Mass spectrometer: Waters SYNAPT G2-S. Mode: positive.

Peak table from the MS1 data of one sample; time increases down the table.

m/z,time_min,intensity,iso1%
171.143,7.23,3.4e2,-
209.925,7.23,2.1e2,-
585.306,7.23,1.8e2,-
177.123,7.23,1.6e2,-
161.091,7.23,1.5e2,-
134.936,7.23,1.4e2,-
592.407,7.23,9.8e1,-
547.350,7.24,3.0e2,-
193.157,7.24,1.9e2,-
318.230,7.24,1.7e2,-
122.054,7.24,1.4e2,-
144.073,7.24,1.3e2,-
105.027,7.24,1.1e2,-
167.914,7.24,9.8e1,-
236.938,7.25,1.6e2,-
229.141,7.26,1.8e2,-
213.109,7.27,3.1e2,-
174.144,7.27,2.4e2,-
131.944,7.27,2.0e2,-
222.125,7.27,1.9e2,-
227.124,7.27,8.1e1,-
194.113,7.28,4.0e2,-
172.972,7.28,2.0e2,-
182.128,7.28,1.8e2,-
229.136,7.28,1.8e2,-
181.981,7.28,1.6e2,-
181.105,7.28,1.4e2,-
216.127,7.29,2.0e2,-
145.029,7.29,1.7e2,-
190.930,7.30,2.9e2,-
166.953,7.31,1.6e2,-
138.966,7.32,1.5e2,-
222.957,7.32,1.3e2,-
219.895,7.32,1.0e2,-
191.937,7.33,4.4e2,-
213.106,7.33,3.2e2,-
158.956,7.33,1.7e2,-
151.917,7.35,2.7e2,-
99.962,7.35,1.5e2,-
184.107,7.36,3.6e2,-
118.059,7.36,1.4e2,-
97.984,7.36,9.0e1,-
219.051,7.40,3.6e2,-
124.950,7.40,2.8e2,-
142.961,7.40,2.3e2,-
194.109,7.40,1.7e2,-
114.966,7.42,3.4e2,-
944.380,7.42,2.3e2,-
92.960,7.42,1.7e2,-
201.883,7.43,2.4e2,-
140.990,7.43,2.2e2,-
192.943,7.43,2.1e2,-
167.912,7.43,1.3e2,-
652.434,7.44,3.3e2,-
137.958,7.44,3.0e2,-
214.140,7.44,1.9e2,-
101.944,7.44,1.7e2,-
195.116,7.44,1.2e2,-
564.370,7.44,1.2e2,-
122.054,7.44,1.1e2,-
94.958,7.45,3.1e2,-
143.100,7.45,2.5e2,-
140.062,7.45,2.5e2,-
137.035,7.46,4.2e2,-
197.127,7.46,2.2e2,-
171.095,7.46,2.0e2,-
243.120,7.46,2.0e2,-
209.925,7.46,1.9e2,-
164.139,7.46,1.8e2,-
127.973,7.46,1.3e2,-
188.160,7.48,4.2e2,-
149.018,7.48,2.5e2,-
127.026,7.48,1.6e2,-
174.008,7.48,1.5e2,-
181.103,7.48,1.4e2,-
218.924,7.48,1.1e2,-
136.071,7.48,9.0e1,-
289.162,7.49,3.9e2,-
241.103,7.49,1.4e2,-
157.997,7.49,1.3e2,-
307.861,7.49,1.2e2,-
197.124,7.50,2.5e2,-
223.089,7.50,2.4e2,-
237.146,7.50,1.3e2,-
118.059,7.51,1.8e2,-
170.972,7.51,1.6e2,-
214.137,7.51,1.5e2,-
223.093,7.52,3.9e2,-
201.107,7.52,2.7e2,-
348.242,7.52,2.6e2,-
170.091,7.52,1.7e2,-
158.185,7.54,3.6e2,-
158.957,7.54,2.1e2,-
268.910,7.56,2.9e2,-
183.109,7.58,3.4e2,-
138.967,7.58,1.6e2,-
179.059,7.63,2.2e2,-
131.945,7.63,1.9e2,-
255.121,7.63,7.6e1,-
190.929,7.65,4.3e2,-
145.029,7.65,2.1e2,-
209.114,7.65,1.5e2,-
105.947,7.65,1.5e2,-
199.091,7.68,3.6e2,-
97.955,7.68,2.8e2,-
161.007,7.68,2.4e2,-
230.886,7.68,2.3e2,-
199.177,7.68,1.6e2,-
285.131,7.71,3.9e2,-
207.096,7.71,1.5e2,-
166.953,7.74,1.2e2,-
219.055,7.77,2.8e2,-
429.249,7.77,2.3e2,-
213.164,7.77,2.1e2,-
302.080,7.77,1.8e2,-
118.079,7.77,1.7e2,-
317.051,7.77,1.7e2,-
117.953,7.77,1.1e2,-
291.108,7.83,3.0e2,-
130.002,7.83,2.0e2,-
161.091,7.83,1.8e2,-
170.093,7.83,1.7e2,-
154.976,7.83,1.4e2,-
131.923,7.83,1.4e2,-
208.940,7.86,2.7e2,-
235.043,7.86,2.6e2,-
209.923,7.86,1.8e2,-
168.993,7.86,1.7e2,-
125.980,7.89,3.9e2,-
181.927,7.89,3.3e2,-
158.091,7.89,1.6e2,-
258.886,7.89,1.1e2,-
118.019,7.89,1.1e2,-
227.122,7.92,3.9e2,-
105.026,7.92,1.3e2,-
182.958,7.94,4.3e2,-
293.109,7.94,1.7e2,-
112.949,7.95,4.2e2,-
243.030,7.95,3.0e2,-
164.139,7.95,2.7e2,-
135.075,7.95,2.4e2,-
111.962,7.95,2.0e2,-
177.087,7.95,1.8e2,-
124.958,7.95,1.2e2,-
236.935,7.95,1.2e2,-
133.078,7.95,1.1e2,-
157.079,7.97,4.3e2,-
219.135,7.97,4.1e2,-
283.050,7.97,3.4e2,-
125.090,7.97,3.4e2,-
277.140,7.97,2.4e2,-
143.953,7.97,1.4e2,-
149.054,7.97,9.2e1,-
147.039,7.97,7.8e1,-
200.141,7.99,4.2e2,-
139.001,7.99,4.2e2,-
339.147,7.99,2.2e2,-
149.091,7.99,1.9e2,-
171.115,7.99,1.5e2,-
118.059,7.99,1.4e2,-
296.017,8.00,1.2e2,-
131.944,8.04,2.5e2,-
179.063,8.04,1.9e2,-
167.087,8.04,1.1e2,-
273.108,8.09,3.8e2,-
237.166,8.09,2.8e2,-
116.970,8.09,2.3e2,-
127.973,8.09,1.9e2,-
384.270,8.09,1.5e2,-
214.914,8.11,3.8e2,-
207.096,8.11,2.3e2,-
172.129,8.11,2.2e2,-
119.079,8.11,2.0e2,-
279.864,8.11,1.9e2,-
217.955,8.11,1.8e2,-
269.136,8.11,1.7e2,-
271.112,8.11,1.7e2,-
218.106,8.11,1.6e2,-
211.144,8.11,1.5e2,-
251.123,8.11,1.5e2,-
271.116,8.13,4.4e2,-
261.130,8.13,2.6e2,-
118.019,8.13,1.5e2,-
222.959,8.13,1.5e2,-
241.882,8.13,1.4e2,-
114.960,8.13,1.3e2,-
182.185,8.15,3.6e2,-
94.959,8.15,3.3e2,-
151.916,8.15,2.4e2,-
145.029,8.15,2.1e2,-
143.954,8.15,1.9e2,-
214.912,8.15,1.8e2,-
213.103,8.15,1.5e2,-
172.972,8.17,2.6e2,-
157.999,8.17,2.2e2,-
199.177,8.17,1.8e2,-
265.140,8.17,1.5e2,-
78.991,8.17,1.1e2,-
195.908,8.19,3.5e2,-
153.086,8.19,2.3e2,-
